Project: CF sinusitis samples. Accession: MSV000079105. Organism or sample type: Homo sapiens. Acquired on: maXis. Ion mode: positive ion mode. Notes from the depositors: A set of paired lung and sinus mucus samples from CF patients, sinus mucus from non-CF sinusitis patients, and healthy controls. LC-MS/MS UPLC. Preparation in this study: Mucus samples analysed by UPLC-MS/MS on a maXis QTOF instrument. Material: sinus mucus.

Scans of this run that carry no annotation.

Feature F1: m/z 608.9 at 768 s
50-100%: m/z 201.0	227.0	266.0	336.9	404.9
15-50%: m/z 130.0	159.0	228.0	255.1	267.0	271.0	294.9	334.0	337.9	366.9	401.9	407.0	469.9	472.9	605.9	606.3	606.4

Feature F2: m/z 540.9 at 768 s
50-100%: m/z 201.0
15-50%: m/z 130.0	135.0	266.0	539.4	541.1
4-15%: m/z 159.0	163.0	198.0	202.0	227.0	254.3	266.9	267.0	271.0	282.3	293.9	298.9	311.9	457.4	506.9	534.8

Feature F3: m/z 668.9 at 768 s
50-100%: m/z 227.0
15-50%: m/z 159.0	336.9	362.9
4-15%: m/z 150.1	263.1	282.3	294.9	311.3	312.3	329.2	330.9	363.0	382.9	394.9	431.9	468.9	477.0	512.4	563.3	665.5	668.6

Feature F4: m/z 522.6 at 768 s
50-100%: m/z 522.6
15-50%: m/z 159.0	242.3	520.6
4-15%: m/z 135.0	141.0	150.1	185.0	201.0	227.0	230.9	245.3	252.9	253.3	270.3	336.9	401.3	455.3	479.3	518.5	519.6	522.3

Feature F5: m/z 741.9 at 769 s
50-100%: m/z 201.0	227.0	336.9
15-50%: m/z 134.0	169.0	266.0	269.0	294.9	325.2	362.9	381.3	381.9	404.9	420.9	430.9	447.9	498.9
4-15%: m/z 235.1	280.3	337.0	401.9	531.0

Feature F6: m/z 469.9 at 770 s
50-100%: m/z 130.0	227.0
15-50%: m/z 159.0	201.0	201.3	202.0	222.0	240.0	244.9	259.1	266.0	294.9	330.9	467.2
4-15%: m/z 130.9	198.0	199.4	201.5	290.2	438.2	467.5

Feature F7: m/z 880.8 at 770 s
50-100%: m/z 227.0	608.9
15-50%: m/z 136.1	159.0	217.1	281.9	362.9	401.9	430.9	537.9	540.9	566.9	610.9	634.9	673.9	673.9	677.9	744.9	745.9	804.8	838.9	880.7

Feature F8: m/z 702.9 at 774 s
50-100%: m/z 227.0
15-50%: m/z 362.9
4-15%: m/z 159.0	228.0	294.9	363.9	430.9	498.9
0-4%: m/z 130.0	160.0	219.1	243.1	297.0	361.1	362.2	364.9	391.9	426.9	479.2	502.9	519.0	702.6

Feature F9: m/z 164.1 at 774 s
50-100%: m/z 120.1	134.1	135.1	164.1
15-50%: m/z 72.2	106.1	121.1	122.1	132.1	133.1	135.1	136.1	137.1	146.1	147.1	148.1	149.0	149.1	150.1	155.1
4-15%: m/z 107.1	135.4

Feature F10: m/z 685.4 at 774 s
50-100%: m/z 227.0	682.4	683.4	685.4	685.5
15-50%: m/z 158.9	159.0	216.9	237.1	245.1	266.0	276.9	293.0	326.9	362.9	383.1	425.3	434.9	479.0	542.9	588.8	612.9

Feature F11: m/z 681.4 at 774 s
50-100%: m/z 227.0	271.0	681.4
15-50%: m/z 135.0	147.1	150.1	276.9	294.9	339.3	344.9	352.9	366.9	381.1	393.1	399.1	411.2	437.2	473.9	593.4	598.8	626.3	644.9

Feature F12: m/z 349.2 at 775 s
50-100%: m/z 349.2
15-50%: m/z 119.1	337.2	347.4

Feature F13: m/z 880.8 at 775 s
50-100%: m/z 159.0	227.0	294.9	472.9	474.9	540.9	608.9
15-50%: m/z 217.1	242.9	402.1	469.9	498.9	537.9	609.9	612.9	651.3	676.9	706.8	737.8	744.9	746.9	749.2

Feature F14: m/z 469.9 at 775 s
50-100%: m/z 130.0	172.1	198.0	201.0	333.0
15-50%: m/z 131.0	133.0	148.0	156.1	159.0	175.0	201.0	227.0	233.1	240.9	266.0	267.0	324.9	333.2	334.3	411.3	467.5

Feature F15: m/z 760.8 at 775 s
50-100%: m/z 227.0	336.9	362.9	430.9
15-50%: m/z 242.9	266.0	267.0	271.0	285.0	379.9	401.9	418.9	420.9	421.9	433.9	490.9	498.9	634.8	636.9	666.8	706.9	758.5

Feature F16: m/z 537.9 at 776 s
50-100%: m/z 130.0	201.0
15-50%: m/z 131.0	133.0	150.1	159.0	161.0	198.0	227.0	240.9	265.3	266.0	268.0	298.9	336.9	462.9	469.2	473.2	479.3	513.3	521.6	535.6

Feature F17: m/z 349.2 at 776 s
50-100%: m/z 349.2
15-50%: m/z 123.0	148.1	173.0	266.9
4-15%: m/z 136.1	159.0	232.1	307.2

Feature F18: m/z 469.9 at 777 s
50-100%: m/z 130.0	198.0	201.0
15-50%: m/z 105.0	159.0	227.0	229.1	235.2	237.2	266.0	267.0	267.1	280.9	307.2	330.9	333.0	410.3	467.6
4-15%: m/z 131.1	198.4	335.0	443.3

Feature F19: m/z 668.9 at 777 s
50-100%: m/z 227.0	362.9
15-50%: m/z 156.9	228.0	250.2	261.0	266.0	328.9	355.1	379.9	381.3	394.9	430.9	432.0	447.9	464.9	469.9	498.9	543.3	566.9	634.9	665.8

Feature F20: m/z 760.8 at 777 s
50-100%: m/z 159.0	227.0
15-50%: m/z 201.0	201.0	227.0	228.0	250.1	271.0	299.2	307.1	334.9	336.9	352.9	362.9	404.9	422.9	487.9	488.9	498.9	538.8	702.8	760.9

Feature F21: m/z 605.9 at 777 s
50-100%: m/z 201.0	227.0	266.0	336.9
15-50%: m/z 159.0	164.0	191.0	200.9	242.9	264.3	286.9	323.2	334.0	362.9	380.0	389.3	404.9	469.9	470.0	472.9	582.8	603.5

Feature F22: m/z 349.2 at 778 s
50-100%: m/z 349.2
15-50%: m/z 150.1	187.1	216.0	235.0	289.2	334.2	346.9	347.6	349.4
4-15%: m/z 58.5	170.5

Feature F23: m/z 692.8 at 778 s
50-100%: m/z 159.0	201.0	227.0	352.9	420.9
15-50%: m/z 160.0	201.1	205.1	216.9	255.0	266.0	285.0	294.9	363.9	404.9	430.9	485.9	489.9	506.4	561.1	627.3	678.9

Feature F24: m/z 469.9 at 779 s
50-100%: m/z 130.0	201.0
15-50%: m/z 59.1	150.1	159.0	172.1	175.0	198.0	199.0	244.9	251.1	266.0	296.0	298.9	348.9	355.0	371.2	413.3	443.3
4-15%: m/z 131.0	300.4	341.2

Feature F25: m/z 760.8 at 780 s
50-100%: m/z 227.0	420.9
15-50%: m/z 91.0	214.0	216.9	218.9	267.0	271.0	294.9	352.9	362.9	422.9	430.9	458.0	558.9	655.9	660.8	693.5	705.8	756.5	756.7	757.7

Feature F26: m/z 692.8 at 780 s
50-100%: m/z 227.0
15-50%: m/z 91.0	159.0	201.0	216.9	242.9	243.9	244.9	284.9	305.0	338.9	352.0	352.9	404.9	420.9	422.0	422.9	434.9	528.3	542.9	565.1	690.6

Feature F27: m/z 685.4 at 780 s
50-100%: m/z 685.4
15-50%: m/z 91.0	150.1	159.0	191.1	200.9	201.0	240.9	266.0	297.3	298.9	325.1	326.9	343.2	352.2	352.9	353.1	394.9	538.8	570.9	638.4	685.5

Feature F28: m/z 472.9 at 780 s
50-100%: m/z 130.0	201.0	227.0
15-50%: m/z 135.0	151.1	159.0	159.0	197.1	199.0	203.0	288.0	330.9	380.3	396.9	400.9	403.3	420.9	471.3	471.4
4-15%: m/z 201.1	350.9
0-4%: m/z 96.3

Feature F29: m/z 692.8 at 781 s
50-100%: m/z 216.9	227.0	352.9
15-50%: m/z 159.0	201.0	202.0	208.0	271.0	271.1	311.3	321.2	336.9	354.9	362.9	362.9	417.0	422.9	470.8	488.9	507.3	522.6	692.9

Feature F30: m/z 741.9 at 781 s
50-100%: m/z 227.0	336.9
15-50%: m/z 159.0	228.9	246.1	266.0	294.9	322.9	362.9	401.9	404.9	430.9	469.9	470.9	472.9	514.9	540.1	540.9	566.9	620.3	718.9	738.5

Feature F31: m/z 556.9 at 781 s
50-100%: m/z 159.0	216.9	227.0
15-50%: m/z 106.1	130.0	131.0	195.6	201.0	218.9	222.1	230.9	235.1	298.9	308.9	308.9	309.2	316.1	356.2	357.2	362.9	502.9	554.4

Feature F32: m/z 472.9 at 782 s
50-100%: m/z 135.0	201.0	227.0	242.9	271.1	331.2
15-50%: m/z 130.0	133.0	135.1	159.0	203.0	222.9	269.9	310.9	331.9	338.3	360.3	381.9	468.2	470.3	470.5	473.2

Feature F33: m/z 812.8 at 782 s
50-100%: m/z 150.1
15-50%: m/z 151.1	159.0	226.9	430.9	472.9
4-15%: m/z 135.0	135.1	201.0	267.0	350.0	401.9	404.9	407.0	540.9	542.9	608.9	610.9	612.8	631.6	653.9	676.9

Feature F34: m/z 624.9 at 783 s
50-100%: m/z 216.9	227.0
15-50%: m/z 159.0	218.9	240.9	242.9	259.9	266.0	271.0	286.9	298.9	352.9	362.9	366.9	427.9	436.9	465.2	559.3	563.0	571.9	585.6	606.7

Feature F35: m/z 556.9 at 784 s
50-100%: m/z 216.9	227.0
15-50%: m/z 159.0	174.1	201.0	308.9	366.9	420.9	554.4	554.9
4-15%: m/z 91.0	174.9	218.9	220.0	255.3	298.9	312.9	313.2	336.9	354.9	398.3	476.9

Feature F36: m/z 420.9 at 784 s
50-100%: m/z 150.1	159.0	191.0	216.9	217.1	263.2
15-50%: m/z 135.0	148.9	217.9	222.9	226.9	238.0	240.9	255.1	278.2	287.2	294.9	321.2	354.0	365.2	421.2	421.3

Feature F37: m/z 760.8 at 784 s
50-100%: m/z 227.0	352.9
15-50%: m/z 159.0	184.1	216.9	353.9	362.9	420.9	422.9	488.0	760.6
4-15%: m/z 201.0	228.0	235.2	271.0	284.9	295.9	376.9	421.9	428.9	430.9	666.8

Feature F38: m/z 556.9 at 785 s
50-100%: m/z 159.0	201.0	216.9	227.0
15-50%: m/z 118.1	135.0	139.1	179.1	202.0	218.9	229.0	230.9	294.9	308.9	312.9	421.2
4-15%: m/z 91.0	153.0	232.9	252.9	298.9	336.9

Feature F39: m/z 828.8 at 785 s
50-100%: m/z 227.0
15-50%: m/z 159.0	184.1	243.9	352.9	354.9	362.9	420.9	430.9
4-15%: m/z 146.0	201.0	216.9	271.0	281.9	284.9	421.9	422.9	485.9	488.9	522.6	592.3	691.4

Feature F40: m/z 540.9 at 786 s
50-100%: m/z 201.0
15-50%: m/z 227.0
4-15%: m/z 135.0	159.0	175.0	198.0	203.0	216.9	229.0	242.9	252.9	269.1	283.3	299.9	310.9	331.9	352.2	425.4	498.6	509.3	534.9	541.1

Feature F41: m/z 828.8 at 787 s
50-100%: m/z 227.0
15-50%: m/z 115.9	159.0	294.9	336.9	352.9	362.9	404.9	413.3	420.9	430.9	443.9	446.9	570.8	655.0	677.1	683.9	744.9	750.3	764.9	796.8	802.2

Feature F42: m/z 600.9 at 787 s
50-100%: m/z 227.0
15-50%: m/z 294.9	362.9	430.9
4-15%: m/z 159.0	201.0	258.9	268.9	298.9	311.1	318.2	327.1	329.2	394.9	425.9	434.9	468.2	490.9	498.9	566.9	570.9	572.8

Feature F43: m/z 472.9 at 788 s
50-100%: m/z 201.0
15-50%: m/z 130.0	133.0	133.0	135.0	159.0	162.9	202.0	227.0	457.2
4-15%: m/z 83.2	150.1	175.0	252.2	271.0	310.9	331.9	352.3	470.3	471.3	472.8	473.3

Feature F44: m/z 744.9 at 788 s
50-100%: m/z 201.0	336.9
15-50%: m/z 159.0	227.0	266.0	404.9
4-15%: m/z 228.9	294.9	296.9	378.9	394.2	405.9	430.9	431.9	472.9	514.9	522.6	544.9	583.9	650.9	744.5	744.6

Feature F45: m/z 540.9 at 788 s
50-100%: m/z 201.0
15-50%: m/z 227.0
4-15%: m/z 103.3	130.0	159.0	175.0	198.0	200.0	202.0	203.0	271.1	294.9	340.9	376.0	378.9	379.9	420.9	469.3	498.6	506.9	540.7	540.9

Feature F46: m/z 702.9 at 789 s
50-100%: m/z 227.0
15-50%: m/z 362.9
4-15%: m/z 159.0	294.9	430.9
0-4%: m/z 184.1	228.0	229.0

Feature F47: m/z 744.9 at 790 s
50-100%: m/z 201.0	336.9
15-50%: m/z 159.0	227.0	337.9	404.9	472.9
4-15%: m/z 147.0	175.0	183.1	202.0	271.0	339.9	362.9	406.9	413.3	446.9	498.9	514.9	566.9	583.9	705.5

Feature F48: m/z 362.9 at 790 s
50-100%: m/z 159.0	227.0
15-50%: m/z 91.0
4-15%: m/z 158.8	159.3	185.0	222.2	226.9	227.3	228.0	230.1	231.1	232.1	242.1	249.2	305.2	319.3	344.2	363.2	363.2
0-4%: m/z 159.1	231.8

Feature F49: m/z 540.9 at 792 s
50-100%: m/z 201.0
15-50%: m/z 227.0
4-15%: m/z 159.0	203.0	241.0	266.0	268.9	276.9	298.9	308.9	336.9	460.8	484.8	507.3	538.8
0-4%: m/z 147.0	174.9	202.0	249.9	330.9	337.3	518.5

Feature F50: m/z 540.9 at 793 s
50-100%: m/z 201.0
15-50%: m/z 159.0
4-15%: m/z 105.0	133.0	140.0	162.9	174.9	212.9	227.0	230.9	237.9	242.9	247.1	271.0	291.9	310.9	336.9	337.1	378.8	448.9	466.8	487.8

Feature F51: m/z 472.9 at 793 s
50-100%: m/z 201.0
15-50%: m/z 141.0	159.0	175.0	201.1	227.0	242.9
4-15%: m/z 135.0	147.0	160.0	250.9	262.9	271.0	296.1	311.1	311.9	315.0	396.8	405.2	417.3	420.9	452.9

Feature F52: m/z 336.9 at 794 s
50-100%: m/z 242.9
15-50%: m/z 135.0	141.0	150.9	154.1	159.1	186.9	196.9	200.9	206.9	224.9	254.0	276.9	280.9	312.9	317.0
4-15%: m/z 80.2	210.9

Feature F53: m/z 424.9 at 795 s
50-100%: m/z 220.9
15-50%: m/z 274.9	288.9
4-15%: m/z 104.1	198.9	214.9	221.9	227.0	232.9	288.9	289.9	309.4	327.9	344.9	353.9	356.9	369.9	380.9	388.4	392.9	396.8	423.2

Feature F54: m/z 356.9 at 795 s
50-100%: m/z 188.9
15-50%: m/z 91.0	134.9	140.9	157.9	178.9	202.9	206.9	214.9	215.0	220.9	221.9	232.4	235.9	241.4	252.9	260.9	272.9	280.9	314.9	315.9	331.2

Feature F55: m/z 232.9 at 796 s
50-100%: m/z 158.9
15-50%: m/z 96.9	112.9	114.9	125.0	140.9	155.0	171.0	171.9	176.9	193.0	209.0	211.0	224.9
4-15%: m/z 100.0	142.9	149.9	176.0	186.9	187.0	206.0	216.9

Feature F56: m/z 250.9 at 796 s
50-100%: m/z 158.9	166.9
15-50%: m/z 100.9	114.9	132.9	139.9	140.9	160.9	164.9	165.4	172.0	182.9	186.9	188.9	190.9	191.9	193.9	195.9	199.9	206.9	212.9	242.0

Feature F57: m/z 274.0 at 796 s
50-100%: m/z 140.9	158.9
15-50%: m/z 112.9	130.9	135.9	144.9	158.9	167.9	171.0	176.9	186.9	199.9	204.9	206.9	214.9	216.9	222.9	223.4	224.5	224.9	229.4	233.9

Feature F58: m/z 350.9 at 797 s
50-100%: m/z 158.9	214.9	317.9
15-50%: m/z 95.1	170.9	181.9	184.1	185.9	186.9	201.9	217.0	254.9	282.9	283.1	284.9	293.8	296.9	300.2	306.9	337.9	339.9	340.9

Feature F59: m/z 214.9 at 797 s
50-100%: m/z 140.9	158.9
15-50%: m/z 96.9	98.9	112.9	117.4	119.9	123.0	132.9	132.9	146.4	153.0	160.0	162.5	176.9	180.9	182.9	195.0	198.4	198.9	200.9	202.9

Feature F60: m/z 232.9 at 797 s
50-100%: m/z 158.9
15-50%: m/z 112.9	130.9	131.0	140.9	176.9
4-15%: m/z 96.9	98.0	110.0	114.9	134.9	144.9	152.5	155.9	166.9	167.9	190.4	192.9	195.0	198.0	214.9	222.9

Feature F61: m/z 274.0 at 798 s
50-100%: m/z 140.9	158.9
15-50%: m/z 114.9	130.9	136.9	138.5	152.9	159.9	176.9	179.9	184.9	186.9	187.9	197.0	203.9	213.0	215.0	217.9	219.9	222.9	227.9	232.9

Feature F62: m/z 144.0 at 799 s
50-100%: m/z 104.0	122.0	122.0
15-50%: m/z 100.0	102.9	106.0	114.0	116.0	124.0	132.0

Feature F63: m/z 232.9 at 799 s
50-100%: m/z 140.9	158.9
15-50%: m/z 112.9	121.1	125.0	133.9	142.0	157.9	160.9	167.0	168.9	176.9	184.9	186.9	187.0	191.9	198.9	200.9	212.9	216.9	230.9	232.9
